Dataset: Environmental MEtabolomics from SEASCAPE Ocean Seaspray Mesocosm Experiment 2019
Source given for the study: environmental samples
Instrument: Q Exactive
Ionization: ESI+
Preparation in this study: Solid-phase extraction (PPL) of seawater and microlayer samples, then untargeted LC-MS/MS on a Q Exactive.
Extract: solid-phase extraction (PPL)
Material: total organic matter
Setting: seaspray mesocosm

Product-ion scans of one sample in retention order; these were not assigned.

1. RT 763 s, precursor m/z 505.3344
- 505.335[100%]
- 505.276[10%]
- 505.243[6%]
- 505.427[3%]
- 504.324[1%]

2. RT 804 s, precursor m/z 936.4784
- 166.086[100%]
- 167.090[9%]
- 310.128[7%]
- 472.182[5%]
- 296.112[5%]
- 107.073[2%]

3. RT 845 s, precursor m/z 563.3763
- 184.074[100%]
- 149.024[40%]

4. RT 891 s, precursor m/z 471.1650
- 149.023[100%]
- 193.050[24%]
- 341.066[24%]
- 217.086[22%]
- 189.055[7%]
- 359.077[6%]
- 261.112[6%]
- 150.027[5%]
- 385.092[5%]
- 69.071[4%]
- 199.075[4%]
- 342.070[3%]
- 207.065[3%]
- 471.165[3%]

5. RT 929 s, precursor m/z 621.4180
- 184.074[100%]
- 149.024[97%]

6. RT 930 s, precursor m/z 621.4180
- 184.073[100%]

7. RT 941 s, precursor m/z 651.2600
- 337.124[100%]
- 336.120[66%]
- 338.126[64%]
- 336.066[3%]

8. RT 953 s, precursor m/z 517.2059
- 184.073[100%]
- 149.023[19%]
- 185.077[14%]
- 293.138[10%]
- 207.065[9%]
- 253.107[8%]
- 86.096[8%]
- 125.000[5%]
- 189.055[4%]

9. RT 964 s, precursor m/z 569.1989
- 305.101[100%]
- 403.175[94%]
- 569.203[78%]
- 453.116[56%]
- 305.065[52%]
- 171.006[18%]
- 404.178[15%]
- 149.023[15%]
- 306.104[15%]
- 403.136[13%]
- 454.118[13%]
- 306.069[8%]
- 287.089[7%]
- 207.065[6%]

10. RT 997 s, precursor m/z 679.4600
- 184.074[100%]

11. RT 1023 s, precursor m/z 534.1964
- 210.975[100%]

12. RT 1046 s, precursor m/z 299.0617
- 281.191[100%]
- 171.116[81%]
- 157.101[79%]
- 197.132[75%]
- 199.147[72%]
- 239.179[70%]
- 151.028[66%]
- 239.144[64%]
- 257.133[61%]
- 119.086[61%]
- 189.127[60%]
- 225.128[58%]
- 159.081[57%]
- 149.023[57%]

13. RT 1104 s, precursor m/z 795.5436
- 104.107[100%]
- 184.073[65%]
- 132.102[30%]

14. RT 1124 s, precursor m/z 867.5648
- 795.594[100%]
- 796.597[100%]
- 795.446[32%]
- 796.450[29%]
- 104.106[22%]
- 797.605[14%]
- 385.229[11%]
- 429.291[10%]
- 184.074[10%]
- 132.103[9%]
- 345.192[8%]
- 673.010[6%]
- 313.203[5%]
- 205.985[5%]

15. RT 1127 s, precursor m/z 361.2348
- 361.235[100%]
- 249.110[2%]

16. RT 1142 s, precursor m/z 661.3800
- 157.101[100%]
- 171.117[93%]
- 119.085[80%]
- 109.101[69%]
- 173.133[67%]
- 619.427[63%]
- 184.073[61%]
- 121.101[57%]
- 145.101[51%]
- 273.163[50%]
- 165.091[50%]
- 151.076[46%]
- 221.153[46%]
- 131.086[44%]

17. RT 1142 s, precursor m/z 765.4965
- 184.073[100%]
- 104.107[73%]
- 86.097[34%]
- 132.102[30%]
- 642.073[26%]

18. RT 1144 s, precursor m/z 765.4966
- 104.107[100%]
- 184.075[87%]
- 86.097[33%]
- 477.430[27%]
- 132.102[27%]

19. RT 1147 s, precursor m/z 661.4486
- 619.427[100%]
- 184.073[58%]
- 620.432[36%]
- 619.324[15%]

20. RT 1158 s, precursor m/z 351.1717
- 351.169[100%]
- 149.024[62%]
- 263.203[59%]
- 319.230[55%]
- 107.086[54%]
- 217.086[53%]
- 163.039[50%]
- 149.097[47%]
- 69.070[45%]
- 165.091[43%]
- 121.102[41%]
- 181.122[39%]
- 323.225[38%]
- 199.111[37%]

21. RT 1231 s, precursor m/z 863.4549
- 737.426[100%]
- 395.219[75%]
- 693.432[74%]
- 365.162[47%]
- 184.073[42%]
- 104.108[30%]
- 321.170[29%]
- 521.302[29%]
- 694.433[26%]
- 737.297[25%]
- 522.309[24%]
- 651.099[20%]
- 67.892[16%]
- 79.908[15%]

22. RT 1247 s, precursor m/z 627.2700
- 540.263[100%]
- 567.250[60%]
- 523.258[51%]
- 467.236[45%]
- 495.268[43%]
- 539.256[42%]
- 525.241[30%]
- 505.248[29%]
- 453.218[27%]
- 468.243[27%]
- 466.240[19%]
- 549.255[17%]
- 452.222[15%]
- 504.260[13%]

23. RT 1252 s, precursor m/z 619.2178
- 472.226[100%]
- 532.227[51%]
- 488.220[26%]
- 498.205[26%]
- 497.197[23%]
- 487.212[22%]
- 471.217[19%]
- 443.221[11%]
- 457.202[8%]
- 499.214[7%]
- 472.170[7%]
- 559.221[6%]
- 532.147[6%]
- 472.142[5%]

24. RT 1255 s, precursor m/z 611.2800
- 533.261[100%]
- 561.259[67%]
- 517.265[45%]
- 552.281[39%]
- 487.240[36%]
- 593.287[32%]
- 551.275[26%]
- 532.242[21%]
- 523.266[19%]
- 505.250[19%]
- 579.272[15%]
- 478.239[13%]
- 516.263[13%]
- 550.269[13%]

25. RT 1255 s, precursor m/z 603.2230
- 498.205[100%]
- 527.224[84%]
- 499.213[73%]
- 529.204[16%]
- 520.227[13%]
- 484.190[10%]
- 482.210[10%]
- 527.145[9%]
- 471.229[8%]
- 483.231[8%]
- 498.146[8%]
- 444.240[8%]
- 543.221[7%]
- 548.221[7%]

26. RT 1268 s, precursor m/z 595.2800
- 535.260[100%]
- 534.257[30%]
- 462.233[11%]
- 461.227[7%]
- 535.193[7%]
- 533.254[7%]
- 507.226[6%]
- 535.159[6%]
- 463.237[5%]
- 567.287[5%]
- 566.259[4%]
- 460.224[4%]
- 506.238[3%]
- 494.262[3%]

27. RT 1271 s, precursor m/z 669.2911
- 582.303[100%]
- 533.255[99%]
- 565.282[98%]
- 495.239[71%]
- 451.249[57%]
- 452.256[52%]
- 537.286[50%]
- 567.278[50%]
- 496.246[47%]
- 481.225[47%]
- 550.258[42%]
- 538.292[36%]
- 534.261[34%]
- 566.288[33%]

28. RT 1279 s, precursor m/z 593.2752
- 534.258[100%]
- 535.261[76%]
- 533.255[22%]
- 462.235[12%]
- 461.229[11%]
- 534.193[9%]
- 535.196[7%]
- 463.239[7%]
- 495.156[6%]
- 460.224[5%]
- 534.158[5%]
- 506.239[5%]
- 493.257[4%]
- 535.160[4%]

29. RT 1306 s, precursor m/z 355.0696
- 91.057[100%]
- 285.009[48%]
- 303.020[31%]
- 268.978[24%]
- 286.989[22%]
- 114.073[13%]
- 73.047[6%]
- 304.999[4%]
- 109.068[4%]
- 93.036[3%]
- 266.999[3%]

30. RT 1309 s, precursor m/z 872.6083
- 534.257[100%]
- 594.280[88%]
- 593.293[85%]
- 533.253[68%]
- 592.286[19%]
- 460.231[16%]
- 459.228[13%]
- 395.177[7%]
- 309.334[6%]
- 653.034[6%]
- 455.688[6%]
- 121.037[6%]
- 509.660[5%]
- 576.273[5%]

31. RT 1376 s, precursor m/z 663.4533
- 495.266[100%]
- 439.203[81%]
- 383.141[27%]
- 495.207[8%]
- 551.329[6%]
- 495.176[6%]
- 439.153[5%]
- 327.077[4%]
- 496.269[4%]
- 439.128[4%]
- 440.209[2%]

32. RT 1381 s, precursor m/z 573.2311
- 270.986[100%]
- 345.024[23%]
- 288.999[14%]
- 198.965[12%]
- 378.017[6%]
- 203.067[6%]
- 230.864[6%]
- 57.063[6%]
- 268.069[5%]
- 411.313[5%]
- 111.926[5%]
- 64.904[5%]
- 106.065[5%]
- 63.977[5%]

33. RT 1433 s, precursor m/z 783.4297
- 555.238[100%]
- 270.986[29%]
- 329.028[29%]
- 273.180[23%]
- 555.151[11%]
- 288.997[8%]
- 453.292[6%]
- 198.964[3%]

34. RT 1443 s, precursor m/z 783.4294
- 555.238[100%]
- 329.028[29%]
- 270.986[28%]
- 273.180[23%]
- 555.151[10%]
- 288.996[7%]
- 453.291[4%]
- 198.965[4%]

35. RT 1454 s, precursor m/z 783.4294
- 555.221[100%]
- 329.027[31%]
- 270.986[29%]
- 273.180[24%]
- 555.151[8%]
- 288.997[6%]
- 555.113[5%]
- 453.284[5%]
- 286.980[2%]
- 198.964[2%]

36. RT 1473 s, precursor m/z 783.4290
- 555.239[100%]
- 329.028[31%]
- 270.986[29%]
- 273.179[22%]
- 555.153[12%]
- 288.998[8%]
- 453.293[5%]
- 104.108[3%]
- 119.134[2%]

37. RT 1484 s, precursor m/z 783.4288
- 555.238[100%]
- 329.027[36%]
- 270.986[33%]
- 273.180[20%]
- 555.151[10%]
- 288.996[7%]
- 453.289[3%]
- 230.994[2%]
- 523.356[2%]
- 323.042[2%]
- 347.033[2%]

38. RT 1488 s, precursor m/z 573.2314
- 573.232[100%]
- 270.986[39%]
- 345.023[9%]
- 288.997[5%]
- 198.966[3%]
- 198.975[3%]
- 271.989[3%]
- 228.975[2%]
- 272.982[1%]
- 483.187[1%]
- 346.024[1%]
- 168.955[1%]
- 273.180[1%]
- 210.965[1%]

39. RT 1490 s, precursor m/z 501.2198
- 198.974[100%]
- 409.173[32%]
- 216.985[13%]
- 501.218[6%]
- 142.948[2%]

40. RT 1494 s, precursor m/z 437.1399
- 232.076[100%]
- 233.084[93%]
- 219.068[82%]
- 432.134[61%]
- 246.091[60%]
- 191.036[44%]
- 218.060[40%]
- 207.031[34%]
- 334.168[34%]
- 231.069[31%]
- 273.116[22%]
- 205.053[21%]
- 274.125[20%]
- 247.099[20%]

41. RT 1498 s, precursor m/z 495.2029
- 228.978[100%]
- 246.989[92%]
- 190.963[69%]
- 439.178[59%]
- 172.952[49%]
- 421.166[48%]
- 383.151[24%]
- 210.968[20%]
- 303.184[18%]
- 365.141[17%]
- 303.016[13%]
- 270.005[10%]
- 457.195[9%]
- 213.979[8%]

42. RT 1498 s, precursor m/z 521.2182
- 246.989[100%]
- 228.978[97%]
- 447.181[93%]
- 190.963[74%]
- 311.189[74%]
- 329.200[58%]
- 172.952[51%]
- 465.192[28%]
- 391.159[20%]
- 210.968[13%]
- 293.181[13%]
- 334.209[12%]
- 270.005[12%]
- 213.979[11%]
